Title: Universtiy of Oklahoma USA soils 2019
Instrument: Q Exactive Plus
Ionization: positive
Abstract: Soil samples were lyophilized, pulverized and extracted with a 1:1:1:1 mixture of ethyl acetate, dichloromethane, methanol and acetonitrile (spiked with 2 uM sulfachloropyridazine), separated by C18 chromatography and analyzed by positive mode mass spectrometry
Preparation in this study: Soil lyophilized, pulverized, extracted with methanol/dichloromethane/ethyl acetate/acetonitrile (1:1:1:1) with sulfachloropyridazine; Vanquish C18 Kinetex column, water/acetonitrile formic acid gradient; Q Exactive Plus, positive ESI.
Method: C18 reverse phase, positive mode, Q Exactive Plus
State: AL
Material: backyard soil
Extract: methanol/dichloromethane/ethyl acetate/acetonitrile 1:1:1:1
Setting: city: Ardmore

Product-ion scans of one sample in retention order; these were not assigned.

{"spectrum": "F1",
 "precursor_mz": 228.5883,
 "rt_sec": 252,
 "ions": [[56.9655,27],[107.0495,12],[135.0803,38],[165.0565,11],[171.0565,24],[174.0621,9],[180.0616,34],[184.0646,10],[208.0748,100],[217.0800,17]]}

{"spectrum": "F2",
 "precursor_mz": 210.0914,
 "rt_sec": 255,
 "ions": [[84.9601,15],[166.9497,4],[175.9552,12],[176.9804,28],[184.9603,6],[186.9647,38],[194.9910,3],[195.0677,6],[204.9754,4],[210.0910,100]]}

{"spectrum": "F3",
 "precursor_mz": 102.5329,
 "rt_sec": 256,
 "ions": [[56.9655,100],[70.0131,12],[79.0183,47],[88.0235,21]]}

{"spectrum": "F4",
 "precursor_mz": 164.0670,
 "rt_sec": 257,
 "ions": [[82.0142,16],[100.0246,100],[118.0351,23],[123.0403,19],[140.0299,10],[140.9825,8],[141.0247,37],[141.0508,6]]}

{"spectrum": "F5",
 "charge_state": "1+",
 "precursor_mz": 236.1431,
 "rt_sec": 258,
 "ions": [[84.9601,17],[168.9745,5],[174.9844,4],[184.9687,5],[203.9310,4],[212.9455,5],[212.9643,9],[221.1194,13],[230.9564,6],[236.1430,100]]}

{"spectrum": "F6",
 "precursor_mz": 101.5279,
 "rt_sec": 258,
 "ions": [[56.9655,100],[70.0131,20],[79.0183,54],[88.0235,16]]}

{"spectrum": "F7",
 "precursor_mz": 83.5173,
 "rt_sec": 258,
 "ions": [[55.0552,14],[56.0502,100],[70.0810,10],[75.0484,11]]}

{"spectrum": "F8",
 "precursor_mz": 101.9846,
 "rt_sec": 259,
 "ions": [[56.9655,100],[70.0131,14],[79.0184,51],[88.0235,29]]}

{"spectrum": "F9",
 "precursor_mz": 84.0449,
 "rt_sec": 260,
 "ions": [[56.0502,24],[84.0449,100]]}

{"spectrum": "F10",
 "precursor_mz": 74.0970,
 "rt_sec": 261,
 "ions": [[56.0502,13],[57.0342,5],[57.0706,1],[70.5150,2],[74.0969,100]]}

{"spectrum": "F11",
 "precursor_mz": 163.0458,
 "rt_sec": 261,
 "ions": [[80.9456,10],[84.9601,6],[105.0337,12],[116.9663,19],[122.0192,7],[138.0342,8],[139.9821,38],[140.0297,100],[163.0456,59]]}

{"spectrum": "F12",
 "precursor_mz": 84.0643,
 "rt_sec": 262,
 "ions": [[56.0502,100]]}

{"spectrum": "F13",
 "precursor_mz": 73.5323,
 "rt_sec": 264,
 "ions": [[53.5640,5],[56.0502,100],[57.0342,37],[57.0705,6],[65.4716,5],[71.5903,12]]}

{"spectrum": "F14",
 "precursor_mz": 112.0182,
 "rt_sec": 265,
 "ions": [[56.9655,43],[61.0403,12],[68.0081,29],[77.0133,100],[83.9862,5],[86.0184,28],[89.0023,89],[98.0077,48],[100.0297,6]]}

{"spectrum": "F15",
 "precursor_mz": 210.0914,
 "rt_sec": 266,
 "ions": [[84.9601,35],[161.9577,6],[166.9498,8],[175.9552,26],[176.9804,51],[184.9603,15],[186.9647,74],[194.9908,6],[204.9751,8],[210.0911,100]]}

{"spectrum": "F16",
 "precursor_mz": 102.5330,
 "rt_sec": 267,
 "ions": [[56.9655,100],[70.0131,10],[79.0183,37],[88.0236,16]]}

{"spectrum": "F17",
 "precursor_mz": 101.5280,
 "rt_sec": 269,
 "ions": [[56.9654,100],[70.0131,19],[79.0183,53],[88.0235,15]]}

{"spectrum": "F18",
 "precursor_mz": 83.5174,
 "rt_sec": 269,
 "ions": [[56.0501,100],[58.3767,19],[60.5897,20],[81.8931,18]]}

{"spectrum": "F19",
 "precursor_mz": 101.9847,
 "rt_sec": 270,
 "ions": [[56.9655,100],[70.0131,15],[79.0184,52],[88.0235,25]]}

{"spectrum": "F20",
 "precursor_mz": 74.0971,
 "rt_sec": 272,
 "ions": [[56.0502,12],[57.0342,4],[57.0706,2],[74.0970,100]]}

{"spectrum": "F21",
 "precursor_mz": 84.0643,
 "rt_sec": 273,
 "ions": [[56.0502,100],[67.0549,4]]}

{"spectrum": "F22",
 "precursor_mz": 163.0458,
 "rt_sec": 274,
 "ions": [[80.9455,10],[84.9602,5],[105.0337,18],[116.9663,15],[122.0191,7],[138.0341,6],[139.9821,29],[140.0297,100],[163.0457,51]]}

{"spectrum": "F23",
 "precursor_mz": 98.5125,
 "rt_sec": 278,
 "ions": [[56.9655,100]]}

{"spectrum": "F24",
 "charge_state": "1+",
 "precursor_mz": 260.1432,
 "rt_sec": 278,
 "ions": [[84.9602,5],[162.9202,3],[180.9312,5],[231.1037,3],[236.9217,5],[236.9467,33],[244.1125,3],[245.1198,13],[254.9571,9],[260.1429,100]]}

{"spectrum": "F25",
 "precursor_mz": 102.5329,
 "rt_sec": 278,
 "ions": [[56.9655,100],[70.0131,12],[79.0184,53],[88.0235,17]]}

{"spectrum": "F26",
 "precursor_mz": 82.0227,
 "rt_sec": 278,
 "ions": [[56.9655,100]]}

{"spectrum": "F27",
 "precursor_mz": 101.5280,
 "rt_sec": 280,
 "ions": [[56.9655,100],[70.0131,19],[79.0183,53],[88.0235,16]]}

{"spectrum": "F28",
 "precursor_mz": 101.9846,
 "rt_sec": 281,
 "ions": [[56.9655,100],[70.0132,13],[79.0184,56],[88.0236,24]]}

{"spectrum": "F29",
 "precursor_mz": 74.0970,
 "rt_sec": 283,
 "ions": [[56.0502,12],[57.0342,6],[57.0705,2],[70.8235,1],[74.0969,100]]}

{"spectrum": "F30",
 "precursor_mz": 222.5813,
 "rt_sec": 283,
 "ions": [[56.9655,17],[103.0069,9],[158.9697,7],[176.9804,100],[181.9859,8],[184.0280,6],[188.0230,10],[194.9912,14],[199.9964,80],[202.0386,12]]}
